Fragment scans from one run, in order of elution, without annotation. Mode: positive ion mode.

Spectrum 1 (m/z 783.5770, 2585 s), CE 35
(764.8259 7);
(636.3408 7);
(620.6169 12);
(600.4385 5);
(520.6820 36);
(520.0740 35);
(503.4039 24);
(502.4465 100);
(329.9885 7)

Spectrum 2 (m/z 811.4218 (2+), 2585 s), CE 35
(1221.5029 6);
(1165.6123 10);
(1164.5464 17);
(1066.5419 4);
(1065.5190 6);
(994.4165 5);
(801.9137 5);
(794.0386 5);
(793.1532 5);
(788.1880 19);
(737.5085 24);
(736.5591 100);
(722.6790 11);
(680.9326 9);
(680.1117 51);
(666.0408 11)

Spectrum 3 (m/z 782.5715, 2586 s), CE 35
(764.6002 50);
(763.8282 11);
(756.1002 9);
(746.4071 10);
(736.7225 7);
(728.0847 6);
(709.5513 13);
(684.6019 11);
(628.4450 11);
(609.0929 13);
(599.5584 12);
(520.3262 74);
(503.4578 12);
(502.3669 100);
(442.9537 8);
(282.2006 26);
(276.1160 8);
(254.9395 25)

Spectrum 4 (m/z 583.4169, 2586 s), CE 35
(565.3808 11);
(491.3646 100);
(425.3463 9);
(399.2336 5);
(377.1625 4);
(221.1528 12)

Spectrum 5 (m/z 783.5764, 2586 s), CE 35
(736.7885 12);
(733.9631 10);
(600.2680 9);
(521.3698 15);
(520.4433 26);
(503.3882 29);
(502.3536 100);
(444.4708 6)

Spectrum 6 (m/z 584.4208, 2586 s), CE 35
(566.5013 8);
(565.4187 24);
(492.3924 44);
(491.3499 100);
(477.3189 6);
(425.3351 10);
(399.3423 5);
(385.2966 6);
(377.3685 9);
(364.3948 5);
(221.1358 21);
(209.1534 6)

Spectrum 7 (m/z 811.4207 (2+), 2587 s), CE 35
(1222.5549 4);
(1221.5325 6);
(1165.5349 10);
(1164.5720 16);
(1065.5359 7);
(801.6917 6);
(793.1921 8);
(788.1534 18);
(737.5601 17);
(736.5979 100);
(722.6171 15);
(681.0262 9);
(680.0768 42);
(666.0216 12)

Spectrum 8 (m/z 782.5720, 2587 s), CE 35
(764.6403 8);
(735.5895 8);
(633.7422 6);
(623.3920 8);
(620.5300 5);
(599.2548 18);
(520.4025 68);
(502.4278 100);
(293.9600 13)

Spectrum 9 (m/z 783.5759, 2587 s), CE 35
(764.8308 4);
(736.8845 5);
(643.4830 6);
(620.5877 4);
(572.9542 9);
(548.6945 7);
(521.1713 18);
(520.2050 41);
(503.3810 26);
(502.3276 100);
(487.1575 4);
(310.0138 6)

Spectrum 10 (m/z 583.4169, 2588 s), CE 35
(565.3541 14);
(491.4211 100);
(477.3907 5);
(425.3563 10);
(399.3416 6);
(221.1061 11)

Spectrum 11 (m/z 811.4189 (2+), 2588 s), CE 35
(1222.6849 4);
(1221.7395 6);
(1165.5762 11);
(1164.5745 16);
(1065.4042 5);
(994.5405 6);
(801.6866 6);
(793.7012 5);
(788.0924 21);
(737.4592 19);
(736.6028 100);
(723.4494 5);
(722.5593 11);
(680.8847 7);
(680.0848 47);
(666.0928 15)

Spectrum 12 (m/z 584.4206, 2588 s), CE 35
(566.4750 9);
(565.4147 21);
(492.4525 53);
(491.3508 100);
(477.3784 5);
(426.3436 5);
(425.4219 15);
(400.3947 5);
(399.1842 7);
(385.3033 5);
(377.2059 7);
(247.1259 5);
(221.1654 18);
(209.1965 5);
(207.1525 4)

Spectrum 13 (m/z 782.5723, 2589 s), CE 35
(765.5533 7);
(764.3753 8);
(763.3152 21);
(755.3657 7);
(736.0012 16);
(707.8952 7);
(698.8078 31);
(642.0949 29);
(636.0505 19);
(620.6288 13);
(520.4625 56);
(503.2538 11);
(502.3526 100);
(438.2281 7);
(424.2470 10);
(358.6916 8)

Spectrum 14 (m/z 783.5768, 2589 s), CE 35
(765.4208 10);
(676.2648 5);
(618.4617 32);
(600.6481 5);
(599.2961 39);
(521.4119 28);
(520.2893 70);
(503.4932 77);
(502.4623 100);
(485.2081 18);
(456.1960 18)

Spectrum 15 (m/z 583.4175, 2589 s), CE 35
(565.4526 13);
(491.3118 100);
(477.3289 4);
(425.4465 9);
(399.3364 7);
(385.3734 4);
(221.2387 12)

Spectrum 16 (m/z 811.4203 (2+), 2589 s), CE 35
(1222.5909 5);
(1221.5542 7);
(1165.4816 11);
(1164.4946 18);
(1066.4966 5);
(1065.4822 8);
(994.4903 5);
(801.7098 8);
(793.6539 7);
(789.0059 4);
(788.0679 20);
(737.5064 22);
(736.5870 100);
(727.6826 4);
(722.6473 15);
(681.0817 10);
(680.0992 56);
(666.0298 12)

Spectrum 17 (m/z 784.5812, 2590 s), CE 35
(766.3092 53);
(748.2657 32);
(737.7161 28);
(735.0712 14);
(729.6539 20);
(728.1868 12);
(708.2026 19);
(643.3935 54);
(601.5001 41);
(573.5031 14);
(546.1891 20);
(521.3754 42);
(520.2727 10);
(518.1237 42);
(504.5823 11);
(503.8044 100);
(502.8460 37);
(501.9120 60);
(441.8938 11);
(441.1954 17);
(321.3880 23);
(313.1045 11)

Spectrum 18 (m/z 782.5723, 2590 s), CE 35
(766.6570 9);
(764.1161 16);
(736.0292 20);
(728.3814 13);
(673.5616 12);
(670.5953 12);
(620.5297 7);
(596.0988 12);
(540.3522 12);
(520.3803 100);
(502.3101 93);
(443.2646 19);
(397.1699 6)

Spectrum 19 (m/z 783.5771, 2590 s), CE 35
(736.8036 4);
(718.2732 7);
(599.5665 11);
(565.5268 15);
(561.3050 8);
(557.6067 5);
(521.2090 13);
(520.2261 44);
(503.1859 37);
(502.4348 100);
(450.3934 5);
(443.2326 8)

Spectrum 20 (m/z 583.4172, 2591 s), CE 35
(565.4124 16);
(491.4271 100);
(477.3491 5);
(425.4291 10);
(399.2987 5);
(385.3726 5);
(221.2128 13)

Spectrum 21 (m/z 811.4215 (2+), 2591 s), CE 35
(1222.5981 5);
(1221.5222 7);
(1165.5469 10);
(1164.5902 14);
(1065.4651 6);
(801.6931 8);
(794.0234 5);
(793.2006 6);
(789.0737 5);
(788.1686 20);
(737.5051 18);
(736.5864 100);
(722.6546 11);
(680.5120 29);
(679.8478 26);
(666.3296 10)

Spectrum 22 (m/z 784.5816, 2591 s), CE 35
(766.4470 83);
(762.2530 64);
(722.2065 17);
(696.1601 31);
(688.0361 56);
(671.3032 17);
(653.2444 8);
(643.3837 69);
(609.4821 7);
(600.7068 33);
(529.6178 30);
(528.8158 30);
(522.4408 13);
(521.3508 64);
(504.4188 34);
(503.2048 100);
(502.0505 29);
(397.1866 7);
(381.0604 22);
(373.1312 20);
(372.0553 20);
(356.2185 40)

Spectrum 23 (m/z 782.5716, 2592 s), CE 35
(764.3140 7);
(763.2034 14);
(738.0305 12);
(731.5671 32);
(678.9451 5);
(641.6186 13);
(620.5399 16);
(599.4898 8);
(520.3270 100);
(502.4153 83);
(500.1961 11);
(463.2394 11);
(443.0461 11);
(385.2459 5);
(362.9617 5)

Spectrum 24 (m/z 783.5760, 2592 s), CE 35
(765.0081 7);
(737.3032 4);
(722.2170 5);
(644.1447 11);
(642.3935 11);
(599.2902 7);
(521.5640 6);
(520.8356 6);
(520.2179 38);
(503.2952 16);
(502.4394 100);
(446.4414 6);
(335.0140 6)

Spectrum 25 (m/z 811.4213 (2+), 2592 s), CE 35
(1222.7163 6);
(1221.6788 10);
(1166.6556 6);
(1165.5524 16);
(1164.5846 22);
(1066.5359 7);
(1065.4174 11);
(801.6628 11);
(793.3347 12);
(789.2809 5);
(788.5126 17);
(787.8793 14);
(737.1265 92);
(736.3835 100);
(728.6993 6);
(727.6402 6);
(723.6338 6);
(722.6570 19);
(681.1061 10);
(680.4234 33);
(679.7982 38);
(666.1732 20)

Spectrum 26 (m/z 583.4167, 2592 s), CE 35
(565.4057 14);
(491.3214 100);
(477.4469 4);
(425.4121 10);
(399.4794 6);
(221.2080 12)

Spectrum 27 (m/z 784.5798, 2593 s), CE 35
(766.7577 30);
(766.1502 24);
(749.1486 18);
(738.0818 88);
(647.7079 31);
(615.0069 19);
(605.8135 60);
(601.6630 28);
(600.5743 44);
(562.1547 34);
(559.1146 15);
(522.3606 70);
(521.3579 42);
(520.4204 30);
(519.0573 18);
(504.2833 37);
(503.3318 27);
(502.4683 100);
(486.8129 44);
(450.8389 37);
(449.6776 25);
(283.0975 18)

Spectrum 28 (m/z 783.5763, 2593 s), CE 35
(765.3072 12);
(764.6555 15);
(755.0987 8);
(750.9406 12);
(728.4559 14);
(709.5569 16);
(621.7848 8);
(620.0830 9);
(599.4857 23);
(521.2327 32);
(520.2610 54);
(504.5933 10);
(503.3743 30);
(502.4415 100);
(443.5020 11);
(427.0400 7);
(356.8892 6);
(287.2164 8)

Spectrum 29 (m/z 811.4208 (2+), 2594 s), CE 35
(1222.6063 5);
(1221.5522 7);
(1165.5721 10);
(1164.6000 18);
(1065.4922 8);
(801.8096 8);
(793.5805 5);
(789.0067 7);
(788.1218 21);
(737.6330 16);
(736.6086 100);
(727.5740 4);
(723.0860 11);
(722.4110 8);
(681.0291 11);
(680.1078 50);
(666.5662 6);
(665.7891 6)

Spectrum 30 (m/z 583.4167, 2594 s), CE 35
(565.3505 14);
(491.3210 100);
(425.4179 10);
(399.3550 5);
(221.2114 11);
(209.1826 5)

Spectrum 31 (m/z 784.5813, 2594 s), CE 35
(769.2010 26);
(766.4384 83);
(765.2261 30);
(761.6829 25);
(738.4122 22);
(724.9029 15);
(721.0150 17);
(643.3104 100);
(635.8926 34);
(622.6426 29);
(560.0897 32);
(544.3688 12);
(541.8030 18);
(521.4662 9);
(520.6787 21);
(504.4435 67);
(503.3153 89);
(502.2120 51);
(427.2664 21);
(417.3663 39);
(387.4142 9);
(323.0165 9)

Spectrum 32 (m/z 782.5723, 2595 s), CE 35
(767.5486 21);
(765.1940 5);
(764.4919 19);
(746.8873 24);
(736.1242 13);
(668.5399 10);
(620.3201 58);
(599.4244 29);
(557.6039 23);
(520.4918 60);
(502.3377 100);
(469.4805 9);
(462.9514 9);
(429.1702 9);
(403.2052 12);
(338.3758 18);
(318.1466 25)

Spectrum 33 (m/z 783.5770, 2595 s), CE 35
(764.8570 10);
(719.3947 10);
(647.8748 8);
(620.5994 8);
(599.3528 16);
(574.6743 4);
(559.6729 5);
(543.1516 22);
(523.2601 6);
(521.3856 20);
(520.3439 19);
(503.2983 14);
(502.2783 100);
(500.5316 12);
(472.4850 6);
(446.4165 24);
(445.1457 5);
(386.4692 7)

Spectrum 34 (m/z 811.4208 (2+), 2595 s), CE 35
(1221.4774 6);
(1165.5299 9);
(1164.5923 15);
(1066.5524 6);
(1065.4990 7);
(801.7618 6);
(793.7787 6);
(792.8647 4);
(789.0128 6);
(788.0923 18);
(737.4713 20);
(736.5814 100);
(727.7281 5);
(723.0975 6);
(722.4808 7);
(681.0797 9);
(680.0734 44);
(666.9313 4);
(665.9441 10)

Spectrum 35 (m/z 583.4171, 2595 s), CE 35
(565.3519 11);
(491.3291 100);
(425.3967 11);
(399.3144 8);
(385.2574 5);
(377.2851 5);
(221.0741 11)

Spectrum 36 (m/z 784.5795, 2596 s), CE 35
(766.5083 73);
(746.6657 43);
(738.1153 20);
(653.6424 28);
(643.3504 100);
(639.9106 24);
(639.2807 30);
(618.4926 61);
(610.1537 23);
(600.4779 19);
(565.5774 25);
(546.3508 35);
(526.1148 28);
(521.4249 67);
(519.8395 53);
(503.4221 28);
(502.4473 92);
(499.5558 47);
(492.4181 34);
(360.6572 23);
(357.3006 22);
(284.9010 40)

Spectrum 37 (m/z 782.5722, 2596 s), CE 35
(763.8919 42);
(620.5704 32);
(609.4775 8);
(603.0576 16);
(599.3402 21);
(589.1712 23);
(585.4315 8);
(529.4262 20);
(520.3943 42);
(502.3947 100);
(457.2803 10);
(450.1111 13);
(446.4766 19);
(443.4929 15);
(380.0862 12)

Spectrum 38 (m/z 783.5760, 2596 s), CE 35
(764.4761 14);
(747.7487 7);
(736.9339 12);
(735.4999 7);
(642.5563 29);
(600.2892 5);
(599.5029 26);
(559.9572 5);
(559.0176 4);
(521.3723 11);
(520.3963 72);
(513.4859 6);
(503.3870 28);
(502.3972 100);
(446.2816 13);
(445.3757 7);
(443.4764 5);
(297.0502 11)

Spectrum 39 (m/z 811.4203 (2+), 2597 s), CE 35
(1222.6038 9);
(1221.5970 10);
(1166.6223 5);
(1165.4894 17);
(1164.5233 28);
(1066.4993 8);
(1065.4868 12);
(994.3879 7);
(802.1326 9);
(794.0311 8);
(793.1163 12);
(788.5696 20);
(787.8573 18);
(737.9614 6);
(737.0648 97);
(736.3624 100);
(727.8506 8);
(723.4991 7);
(722.6555 22);
(680.5770 52);
(679.7880 44);
(666.0927 21)

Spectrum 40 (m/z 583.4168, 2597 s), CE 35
(565.3786 14);
(491.2897 100);
(425.2947 10);
(399.3125 6);
(221.1598 11)

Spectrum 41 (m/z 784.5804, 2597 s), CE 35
(753.2537 14);
(748.8456 38);
(737.5995 41);
(671.1606 31);
(670.4767 31);
(643.3926 47);
(622.5967 12);
(618.5311 17);
(612.0009 19);
(553.1794 12);
(534.0577 11);
(521.4519 100);
(520.2839 29);
(503.9738 21);
(503.2425 74);
(502.0573 21);
(497.9620 14);
(442.2414 18);
(427.2777 14);
(415.2310 13);
(387.3487 25);
(249.2036 21)

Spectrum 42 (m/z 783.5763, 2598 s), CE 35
(764.4868 17);
(750.9431 18);
(736.6987 11);
(728.4175 16);
(713.4488 14);
(709.8492 75);
(683.2983 29);
(669.2926 20);
(600.8047 25);
(599.9340 27);
(586.3884 22);
(543.9463 15);
(521.1397 26);
(520.2147 100);
(503.3618 37);
(502.5148 82);
(501.7996 44);
(445.1270 9);
(443.0745 20);
(336.2313 15);
(330.3335 14)

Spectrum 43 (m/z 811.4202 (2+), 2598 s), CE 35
(1222.5134 6);
(1221.6104 11);
(1165.5413 14);
(1164.5857 23);
(1066.6599 6);
(1065.5376 10);
(994.4228 7);
(801.8442 12);
(793.6373 12);
(789.0832 6);
(788.1481 29);
(737.9819 9);
(737.0220 100);
(736.3430 79);
(727.6541 7);
(722.6739 16);
(681.5225 5);
(680.9029 12);
(680.0948 81);
(666.5833 12);
(665.8259 10)

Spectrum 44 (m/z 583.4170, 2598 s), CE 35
(565.4007 14);
(491.3513 100);
(477.3140 6);
(425.3610 10);
(399.3077 7);
(385.3325 4);
(221.0602 11)

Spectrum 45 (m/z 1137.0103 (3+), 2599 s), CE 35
(1560.4377 10);
(1523.5854 10);
(1510.2714 16);
(1467.4720 10);
(1462.4661 36);
(1445.4340 12);
(1444.5421 100);
(1322.2284 11);
(1286.6477 14);
(1226.3733 12);
(1119.7126 28);
(1110.8856 20);
(1102.5808 16);
(1079.5188 48);
(1040.9884 19);
(1031.6125 22);
(1024.6692 10);
(1001.0569 10);
(994.6497 29);
(942.5745 14);
(929.5356 10);
(469.3094 11)

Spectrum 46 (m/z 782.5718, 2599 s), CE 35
(764.5845 25);
(635.9985 10);
(620.3589 27);
(599.6251 10);
(560.2115 4);
(520.2476 94);
(502.3915 100);
(484.0452 12);
(473.2783 7);
(337.2935 8);
(309.1682 7)

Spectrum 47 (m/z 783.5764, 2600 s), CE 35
(765.5649 8);
(736.9895 9);
(707.7781 10);
(686.1362 8);
(681.6337 7);
(632.5666 8);
(620.6501 5);
(579.0267 4);
(521.3918 30);
(520.4039 60);
(503.3663 17);
(502.3434 100);
(444.4998 4)

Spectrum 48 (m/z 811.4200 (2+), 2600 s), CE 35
(1222.5376 5);
(1221.6035 7);
(1166.6323 4);
(1165.5448 10);
(1164.5608 18);
(1066.4841 5);
(1065.4583 8);
(801.7202 7);
(794.1089 5);
(793.2154 7);
(789.1339 4);
(788.1459 17);
(737.4655 19);
(736.5833 100);
(727.9518 4);
(722.5892 10);
(681.0640 9);
(680.0601 50);
(666.5755 9);
(665.7763 9)

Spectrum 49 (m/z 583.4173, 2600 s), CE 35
(565.4108 12);
(491.3002 100);
(477.4604 4);
(425.3608 12);
(399.3319 6);
(221.1710 12)

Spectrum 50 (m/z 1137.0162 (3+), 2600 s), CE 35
(1772.6364 13);
(1519.1731 18);
(1509.8318 11);
(1462.8143 46);
(1462.0992 58);
(1444.5272 100);
(1443.7539 39);
(1415.1075 11);
(1368.1434 35);
(1286.5061 47);
(1213.2705 32);
(1119.6429 56);
(1111.3927 11);
(1109.6615 13);
(1079.6361 96);
(1065.9718 10);
(1054.6842 12);
(1054.0720 17);
(1034.6647 27);
(997.9861 28);
(927.4446 12);
(811.3440 10)

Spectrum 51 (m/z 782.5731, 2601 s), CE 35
(738.1961 10);
(553.7066 6);
(531.6529 5);
(524.0446 7);
(520.3928 100);
(502.3452 50);
(442.1652 10)

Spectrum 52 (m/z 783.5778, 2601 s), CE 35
(760.1693 11);
(740.7958 10);
(620.1846 8);
(599.5669 6);
(521.4822 14);
(520.3214 71);
(503.3751 9);
(502.4391 100);
(491.3787 8);
(487.2156 9);
(385.3552 5)

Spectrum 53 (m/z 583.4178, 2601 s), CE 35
(565.4084 10);
(491.3543 100);
(477.4781 5);
(425.3290 12);
(399.2385 5);
(385.3683 4);
(221.1827 12)

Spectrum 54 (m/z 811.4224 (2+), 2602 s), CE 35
(1221.5803 6);
(1165.5450 8);
(1164.5066 16);
(1065.5464 7);
(801.6614 4);
(794.0423 5);
(793.1116 6);
(788.6505 9);
(787.8853 10);
(737.5794 13);
(736.6122 100);
(722.6658 13);
(681.0021 9);
(680.0729 43);
(666.5031 8);
(665.8007 7)

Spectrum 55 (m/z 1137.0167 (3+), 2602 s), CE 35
(1518.7910 10);
(1500.7108 20);
(1462.5804 37);
(1443.8158 43);
(1286.7301 36);
(1119.6490 47);
(1109.6875 28);
(1108.8977 13);
(1106.5850 19);
(1091.7922 18);
(1079.6859 100);
(1078.6678 12);
(1074.1073 10);
(1008.7251 11);
(1006.7515 12);
(984.8208 43);
(953.5059 23);
(855.3015 15);
(829.1497 10);
(719.0764 28);
(686.4099 9);
(357.2031 15)

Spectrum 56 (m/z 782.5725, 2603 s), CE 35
(764.3229 5);
(761.6378 8);
(749.5993 12);
(735.7751 12);
(708.4944 16);
(643.8781 6);
(622.4129 4);
(620.2596 14);
(608.3561 18);
(599.3759 4);
(587.3450 9);
(565.3124 12);
(561.3978 6);
(520.3615 79);
(502.3325 100);
(477.2066 8)

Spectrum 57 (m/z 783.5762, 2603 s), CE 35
(739.6270 6);
(654.8054 5);
(581.3917 6);
(566.1158 12);
(521.5346 9);
(520.3042 47);
(503.7499 9);
(502.3186 100);
(467.3730 8)

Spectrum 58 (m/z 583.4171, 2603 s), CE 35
(565.4660 12);
(491.3337 100);
(477.3419 6);
(425.4183 12);
(399.2535 6);
(385.4515 5);
(221.2643 13)

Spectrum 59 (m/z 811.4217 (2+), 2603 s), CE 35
(1221.5676 6);
(1165.5195 10);
(1164.5563 18);
(1065.4683 9);
(801.7323 7);
(793.2361 7);
(789.0031 5);
(788.1240 17);
(737.4706 17);
(736.5679 100);
(722.5792 11);
(680.5100 28);
(679.7944 26);
(666.0745 12)

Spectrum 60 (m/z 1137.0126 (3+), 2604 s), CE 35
(1462.6193 66);
(1461.6780 37);
(1444.9283 98);
(1444.2125 76);
(1411.8428 30);
(1368.5562 35);
(1367.9027 28);
(1287.1099 100);
(1213.0022 43);
(1120.6891 42);
(1119.5404 27);
(1111.4016 31);
(1109.7007 27);
(1079.7954 86);
(1054.8075 30);
(1054.0490 26);
(1046.6011 26);
(1044.1226 62);
(1041.0508 29);
(1034.6907 47);
(1006.8857 27);
(643.2718 23)

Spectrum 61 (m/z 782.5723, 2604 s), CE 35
(764.2723 12);
(736.4928 19);
(722.4142 7);
(707.6583 21);
(620.5149 8);
(520.2216 68);
(502.3557 100);
(430.0438 9);
(392.2513 15);
(385.2599 9)

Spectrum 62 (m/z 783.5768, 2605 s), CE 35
(765.5154 10);
(737.0061 10);
(708.4090 8);
(667.4736 17);
(641.5098 10);
(607.6816 5);
(599.4543 19);
(521.2766 12);
(520.2970 56);
(503.2581 18);
(502.3671 100);
(442.1138 7);
(337.4194 9);
(281.3455 7)

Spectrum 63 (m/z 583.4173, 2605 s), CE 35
(565.3886 12);
(491.3701 100);
(425.4566 10);
(399.3734 7);
(377.2368 5);
(221.0609 10)

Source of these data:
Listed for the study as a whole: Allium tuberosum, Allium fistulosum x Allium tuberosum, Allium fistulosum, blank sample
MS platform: LTQ-FT (Thermo Fisher Scientific)
Run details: tissue: leaf; cultivar: Nakamidori; organism: Allium fistulosum x Allium tuberosum
Dataset: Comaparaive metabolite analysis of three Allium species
